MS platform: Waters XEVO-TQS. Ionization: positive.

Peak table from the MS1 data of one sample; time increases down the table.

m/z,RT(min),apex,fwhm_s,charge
140.213,4.03,6.7e6,12,-
187.921,4.03,3.0e6,33,-
250.867,4.03,2.1e6,12,-
139.893,4.06,1.0e7,14,-
140.021,4.06,1.0e7,14,-
267.451,4.06,4.0e6,8,-
139.637,4.10,9.0e6,10,-
140.085,4.10,8.7e6,12,-
280.450,4.10,2.5e6,18,-
285.252,4.13,2.9e6,18,-
124.844,4.13,2.4e6,16,-
196.694,4.16,3.6e6,33,-
150.395,4.16,3.5e6,43,-
157.888,4.16,2.9e6,24,-
284.740,4.16,2.4e6,12,-
157.952,4.16,2.1e6,24,-
58.881,4.20,3.6e7,16,-
59.329,4.20,3.2e7,14,-
59.970,4.20,2.9e7,14,-
59.906,4.20,2.5e7,14,-
60.290,4.20,2.4e7,14,-
59.649,4.20,2.3e7,16,-
181.518,4.20,1.3e7,14,-
181.582,4.20,9.7e6,18,-
60.418,4.20,8.5e6,16,-
55.999,4.20,7.9e6,12,-
147.450,4.20,7.6e6,18,-
162.435,4.20,6.3e6,20,-
181.646,4.20,5.0e6,16,-
222.180,4.20,4.5e6,10,-
221.988,4.20,3.7e6,14,-
82.961,4.20,3.4e6,12,-
60.610,4.20,3.3e6,10,-
187.985,4.20,3.3e6,27,-
60.738,4.20,2.9e6,35,-
157.824,4.20,2.8e6,29,-
188.882,4.20,2.7e6,27,-
164.420,4.20,2.4e6,14,-
129.199,4.20,2.3e6,14,-
157.568,4.20,2.2e6,18,-
189.522,4.20,2.1e6,18,-
59.137,4.23,3.6e7,14,-
60.354,4.23,1.8e7,14,-
179.532,4.23,1.6e7,16,-
59.521,4.23,1.4e7,14,-
179.596,4.23,8.1e6,16,-
55.679,4.23,7.4e6,16,-
56.255,4.23,7.0e6,14,-
144.312,4.23,6.6e6,14,-
55.743,4.23,6.4e6,16,-
150.011,4.23,5.5e6,10,-
144.248,4.23,5.2e6,16,-
222.116,4.23,5.0e6,10,-
83.345,4.23,4.1e6,10,-
83.153,4.23,4.1e6,14,-
60.866,4.23,3.9e6,16,-
60.482,4.23,3.7e6,14,-
56.383,4.23,3.6e6,12,-
83.217,4.23,3.5e6,10,-
221.796,4.23,3.4e6,10,-
61.122,4.23,3.4e6,35,-
280.001,4.23,3.4e6,67,-
198.615,4.23,3.1e6,16,-
60.546,4.23,3.1e6,10,-
285.508,4.23,2.4e6,16,-
74.187,4.23,2.2e6,8,-
177.739,4.23,2.1e6,31,-
157.760,4.23,2.1e6,27,-
59.073,4.27,3.9e7,14,-
59.009,4.27,3.8e7,14,-
58.753,4.27,3.4e7,14,-
59.201,4.27,3.4e7,14,-
59.265,4.27,3.3e7,14,-
58.689,4.27,3.0e7,14,-
59.842,4.27,2.6e7,14,-
60.162,4.27,2.6e7,14,-
60.034,4.27,2.6e7,14,-
59.778,4.27,2.4e7,14,-
58.561,4.27,2.3e7,14,-
59.713,4.27,2.3e7,14,-
59.585,4.27,1.8e7,14,-
58.433,4.27,8.8e6,12,-
56.063,4.27,8.1e6,14,-
55.807,4.27,7.9e6,16,-
55.935,4.27,7.1e6,18,-
56.127,4.27,7.1e6,14,-
58.369,4.27,5.1e6,12,-
222.052,4.27,4.4e6,10,-
221.924,4.27,4.0e6,12,-
337.564,4.27,3.7e6,22,-
222.436,4.27,3.7e6,10,-
162.499,4.27,3.6e6,33,-
144.184,4.27,3.6e6,12,-
222.372,4.27,3.5e6,10,-
199.512,4.27,3.3e6,131,-
61.251,4.27,2.7e6,16,-
196.886,4.27,2.6e6,47,-
82.833,4.27,2.5e6,10,-
200.088,4.27,2.2e6,29,-
74.059,4.27,2.1e6,24,-
197.206,4.27,2.0e6,14,-
58.625,4.30,2.8e7,14,-
60.098,4.30,2.7e7,16,-
59.393,4.30,2.3e7,14,-
58.497,4.30,1.4e7,16,-
59.457,4.30,1.2e7,14,-
56.191,4.30,8.0e6,14,-
138.997,4.30,5.3e6,20,-
184.463,4.30,3.8e6,47,-
60.802,4.30,3.6e6,16,-
337.500,4.30,3.3e6,18,-
162.563,4.30,3.1e6,10,-
83.025,4.30,3.0e6,10,-
83.089,4.30,2.9e6,10,-
58.240,4.30,2.8e6,10,-
337.628,4.30,2.2e6,16,-
149.755,4.33,3.5e6,194,-
129.967,4.33,2.0e6,10,-
183.631,4.33,1.9e6,31,-
204.955,4.33,1.8e6,20,-
139.957,4.40,9.8e6,10,-
139.701,4.40,8.2e6,14,-
139.765,4.40,7.0e6,12,-
140.277,4.40,6.4e6,10,-
187.857,4.40,2.7e6,31,-
140.149,4.44,9.2e6,14,-
140.085,4.44,8.2e6,12,-
140.021,4.44,8.0e6,14,-
139.893,4.44,7.1e6,12,-
140.213,4.44,7.1e6,12,-
452.876,4.47,4.2e6,51,-
140.405,4.47,3.0e6,8,-
199.896,4.47,1.9e6,8,-
280.386,4.50,3.1e6,10,-
454.093,4.50,2.1e6,14,-
162.242,4.54,1.1e7,239,-
453.837,4.54,5.0e6,82,-
284.996,4.54,3.1e6,27,-
177.867,4.54,2.5e6,22,-
59.137,4.57,4.0e7,16,-
59.393,4.57,2.2e7,14,-
59.521,4.57,1.2e7,18,-
147.450,4.57,1.2e7,14,-
162.178,4.57,1.2e7,88,-
55.679,4.57,7.7e6,18,-
163.715,4.57,7.0e6,27,-
163.843,4.57,6.8e6,104,-
173.513,4.57,5.7e6,20,-
60.546,4.57,4.0e6,14,-
453.773,4.57,3.8e6,53,-
128.558,4.57,3.5e6,37,-
149.691,4.57,3.4e6,51,-
128.814,4.57,3.2e6,33,-
125.164,4.57,3.0e6,14,-
199.448,4.57,2.8e6,16,-
161.346,4.57,2.7e6,16,-
265.978,4.57,2.6e6,24,-
453.965,4.57,2.6e6,12,-
129.839,4.57,2.4e6,18,-
59.970,4.61,2.6e7,14,-
58.561,4.61,2.5e7,14,-
60.034,4.61,2.5e7,14,-
59.842,4.61,2.3e7,14,-
59.713,4.61,2.1e7,14,-
60.354,4.61,1.9e7,14,-
60.290,4.61,1.8e7,14,-
59.585,4.61,1.5e7,14,-
162.050,4.61,1.2e7,108,-
161.986,4.61,1.2e7,47,-
55.999,4.61,1.0e7,14,-
56.127,4.61,9.9e6,14,-
55.935,4.61,9.6e6,14,-
56.319,4.61,8.0e6,16,-
163.907,4.61,7.0e6,108,-
173.577,4.61,5.0e6,16,-
161.410,4.61,4.7e6,18,-
221.668,4.61,4.2e6,10,-
178.188,4.61,4.2e6,20,-
150.331,4.61,4.2e6,67,-
268.476,4.61,3.9e6,10,-
270.461,4.61,3.7e6,35,-
130.159,4.61,3.4e6,69,-
234.410,4.61,3.3e6,10,-
222.500,4.61,2.6e6,12,-
239.085,4.61,2.5e6,29,-
164.484,4.61,2.5e6,14,-
250.995,4.61,2.4e6,14,-
150.395,4.61,2.4e6,10,-
226.278,4.61,2.4e6,24,-
285.060,4.61,2.2e6,49,-
59.073,4.64,4.3e7,14,-
59.009,4.64,4.3e7,14,-
58.817,4.64,4.0e7,14,-
58.753,4.64,3.8e7,14,-
59.329,4.64,3.6e7,14,-
59.265,4.64,3.6e7,14,-
58.625,4.64,2.9e7,14,-
60.098,4.64,2.5e7,14,-
59.906,4.64,2.4e7,14,-
59.649,4.64,2.1e7,14,-
179.596,4.64,1.1e7,16,-
144.312,4.64,1.1e7,14,-
56.063,4.64,9.9e6,14,-
59.457,4.64,9.6e6,14,-
55.743,4.64,8.5e6,14,-
55.807,4.64,8.2e6,14,-
181.582,4.64,7.6e6,14,-
221.796,4.64,5.4e6,10,-
222.052,4.64,4.7e6,10,-
222.308,4.64,4.6e6,14,-
222.244,4.64,4.5e6,10,-
221.988,4.64,4.4e6,12,-
58.305,4.64,4.3e6,10,-
221.732,4.64,4.2e6,10,-
83.089,4.64,4.2e6,10,-
337.180,4.64,4.1e6,118,-
144.120,4.64,3.9e6,8,-
148.026,4.64,3.2e6,24,-
83.281,4.64,3.1e6,10,-
144.056,4.64,3.0e6,10,-
83.217,4.64,2.8e6,12,-
285.188,4.64,2.7e6,75,-
129.263,4.64,2.7e6,41,-
454.029,4.64,2.3e6,18,-
188.305,4.64,2.3e6,51,-
182.414,4.64,2.2e6,20,-
238.124,4.64,2.1e6,41,-
55.871,4.67,1.1e7,14,-
58.433,4.67,9.8e6,14,-
56.255,4.67,8.9e6,14,-
55.615,4.67,6.8e6,14,-
221.860,4.67,5.5e6,10,-
222.116,4.67,5.2e6,10,-
279.745,4.67,4.5e6,57,-
56.383,4.67,4.4e6,12,-
279.809,4.67,4.1e6,10,-
266.235,4.67,3.9e6,16,-
221.924,4.67,3.8e6,10,-
221.604,4.67,3.0e6,10,-
188.241,4.67,3.0e6,39,-
73.931,4.67,3.0e6,27,-
226.214,4.67,2.8e6,24,-
250.867,4.67,2.8e6,24,-
196.950,4.67,2.3e6,16,-
253.044,4.67,2.2e6,33,-
187.857,4.71,2.7e6,14,-
284.868,4.74,3.7e6,12,-
189.266,4.74,3.5e6,135,-
226.022,4.74,2.8e6,22,-
226.086,4.74,2.3e6,12,-
140.085,4.78,8.2e6,14,-
139.957,4.78,7.9e6,12,-
139.829,4.78,7.8e6,12,-
139.637,4.78,7.2e6,12,-
284.932,4.78,2.9e6,41,-
265.914,4.78,2.9e6,8,-
337.500,4.78,2.3e6,20,-
139.765,4.81,7.1e6,14,-
280.193,4.81,3.4e6,133,-
128.750,4.84,2.8e6,43,-
250.675,4.84,2.4e6,14,-
235.307,4.88,3.9e6,47,-
452.812,4.88,3.8e6,57,-
195.285,4.88,2.8e6,31,-
254.068,4.91,9.1e6,20,-
254.389,4.91,8.7e6,16,-
254.132,4.91,8.4e6,18,-
254.453,4.91,7.7e6,24,-
254.581,4.91,7.5e6,14,-
254.325,4.91,7.4e6,18,-
254.197,4.91,6.8e6,24,-
253.876,4.91,6.5e6,10,-
254.261,4.91,6.4e6,20,-
254.004,4.91,6.1e6,22,-
253.940,4.91,6.1e6,31,-
149.755,4.91,4.3e6,57,-
178.124,4.91,3.8e6,75,-
188.946,4.91,3.8e6,51,-
148.218,4.91,3.6e6,24,-
130.031,4.91,3.6e6,20,-
142.647,4.91,3.5e6,27,-
280.065,4.91,3.4e6,63,-
253.748,4.91,3.2e6,22,-
195.221,4.91,3.0e6,14,-
234.795,4.91,2.7e6,20,-
188.049,4.91,2.4e6,16,-
59.009,4.95,4.8e7,16,-
58.689,4.95,3.8e7,16,-
145.465,4.95,3.3e7,16,-
59.393,4.95,2.5e7,14,-
59.713,4.95,2.1e7,14,-
59.778,4.95,2.0e7,18,-
60.226,4.95,1.9e7,16,-
60.354,4.95,1.4e7,12,-
56.191,4.95,1.2e7,14,-
179.596,4.95,1.1e7,14,-
58.433,4.95,1.1e7,12,-
56.255,4.95,9.2e6,14,-
181.582,4.95,8.4e6,16,-
128.430,4.95,6.8e6,18,-
161.474,4.95,6.4e6,35,-
254.517,4.95,6.4e6,18,-
254.709,4.95,5.3e6,18,-
253.812,4.95,4.9e6,24,-
254.645,4.95,4.4e6,14,-
143.287,4.95,4.4e6,59,-
222.116,4.95,4.4e6,10,-
173.641,4.95,4.2e6,82,-
222.180,4.95,4.1e6,10,-
178.188,4.95,3.6e6,18,-
195.157,4.95,3.5e6,63,-
188.882,4.95,3.2e6,31,-
143.479,4.95,3.1e6,39,-
61.058,4.95,3.1e6,12,-
194.837,4.95,3.0e6,14,-
60.866,4.95,2.9e6,12,-
143.992,4.95,2.8e6,12,-
150.459,4.95,2.5e6,10,-
59.073,4.98,4.8e7,14,-
58.945,4.98,4.8e7,14,-
58.817,4.98,4.4e7,14,-
58.753,4.98,4.3e7,12,-
59.265,4.98,3.8e7,16,-
59.970,4.98,2.4e7,16,-
59.842,4.98,2.4e7,16,-
60.162,4.98,2.1e7,12,-
55.935,4.98,1.2e7,14,-
55.615,4.98,9.5e6,12,-
128.302,4.98,6.6e6,84,-
58.305,4.98,4.3e6,10,-
82.833,4.98,4.0e6,8,-
268.476,4.98,3.9e6,10,-
279.873,4.98,3.9e6,53,-
74.187,4.98,3.7e6,31,-
143.928,4.98,3.4e6,14,-
128.942,4.98,3.3e6,104,-
189.330,4.98,3.2e6,33,-
129.327,4.98,3.2e6,22,-
58.240,4.98,3.1e6,8,-
184.527,4.98,3.0e6,51,-
199.319,4.98,2.9e6,41,-
189.074,4.98,2.8e6,31,-
280.322,4.98,2.7e6,24,-
336.668,4.98,2.5e6,33,-
164.484,4.98,2.4e6,18,-
138.612,4.98,2.3e6,14,-
59.137,5.01,4.7e7,14,-
58.881,5.01,4.7e7,14,-
59.201,5.01,4.4e7,16,-
59.329,5.01,3.9e7,14,-
58.561,5.01,2.9e7,14,-
60.034,5.01,2.6e7,14,-
60.098,5.01,2.5e7,14,-
59.649,5.01,2.0e7,14,-
147.450,5.01,1.8e7,14,-
58.497,5.01,1.7e7,14,-
144.312,5.01,1.5e7,14,-
59.585,5.01,1.5e7,14,-
59.457,5.01,1.3e7,14,-
56.127,5.01,1.2e7,14,-
55.807,5.01,1.2e7,14,-
55.999,5.01,1.2e7,12,-
181.518,5.01,1.0e7,16,-
162.371,5.01,8.4e6,14,-
55.679,5.01,8.1e6,14,-
173.065,5.01,7.7e6,102,-
128.046,5.01,6.6e6,45,-
58.369,5.01,6.3e6,33,-
128.494,5.01,6.1e6,20,-
178.252,5.01,5.2e6,16,-
55.487,5.01,5.0e6,8,-
221.924,5.01,4.9e6,10,-
138.869,5.01,4.7e6,61,-
221.860,5.01,4.4e6,8,-
235.371,5.01,4.3e6,57,-
147.770,5.01,4.1e6,12,-
82.897,5.01,3.9e6,10,-
226.662,5.01,3.8e6,53,-
144.056,5.01,3.7e6,16,-
148.282,5.01,3.3e6,10,-
74.251,5.01,2.9e6,8,-
128.814,5.01,2.6e6,16,-
128.686,5.01,2.2e6,14,-
144.248,5.05,1.3e7,18,-
56.319,5.05,1.1e7,14,-
144.120,5.05,7.5e6,14,-
178.316,5.05,5.1e6,10,-
184.079,5.05,5.0e6,73,-
222.052,5.05,4.7e6,10,-
337.372,5.05,4.7e6,39,-
222.308,5.05,4.4e6,12,-
221.988,5.05,4.3e6,10,-
182.350,5.05,4.2e6,45,-
125.292,5.05,3.7e6,16,-
199.063,5.05,3.7e6,22,-
128.622,5.05,3.0e6,41,-
235.563,5.08,8.3e6,100,-
233.322,5.08,4.5e6,22,-
130.095,5.08,3.2e6,14,-
453.965,5.08,2.8e6,12,-
